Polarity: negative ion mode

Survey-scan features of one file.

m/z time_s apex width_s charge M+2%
521.975 190 1.4e1 3 - -
389.048 190 8.1e0 4 - -
146.928 191 5.1e0 3 - -
386.051 191 2.0e1 8 - -
152.011 192 5.9e1 3 - -
409.923 192 4.8e1 2 - -
108.020 192 3.7e1 3 - -
478.083 192 1.0e1 5 - -
170.829 192 7.3e0 4 - -
109.028 193 2.6e1 4 - -
374.948 193 1.3e1 4 - -
179.037 193 1.5e1 4 - -
427.995 193 1.0e1 4 - -
337.102 194 3.9e1 2 - -
174.877 196 8.1e0 4 - -
142.945 196 5.1e0 4 - -
170.836 197 8.1e0 3 - -
118.991 197 7.1e0 5 - -
270.857 197 4.1e0 5 - -
102.950 197 1.7e1 7 - -
134.867 197 1.0e1 6 - -
101.940 197 9.1e0 4 - -
136.862 197 6.1e0 2 - -
766.129 198 3.2e1 4 - -
146.940 198 1.1e1 4 - -
569.184 200 2.3e1 3 - -
183.015 201 1.6e1 7 - -
562.057 202 4.9e1 4 - -
170.834 202 2.0e1 4 - -
1030.281 202 4.6e1 2 - -
1136.096 203 6.1e1 4 - -
1491.192 203 5.6e1 3 - -
478.085 203 3.6e1 6 - -
1093.055 203 2.5e1 3 - -
179.879 203 2.2e1 4 - -
1002.094 203 2.2e1 2 - -
210.895 203 1.3e1 5 - -
274.990 204 5.1e1 3 - -
1091.034 204 4.1e1 4 - -
997.060 204 3.0e1 3 - -
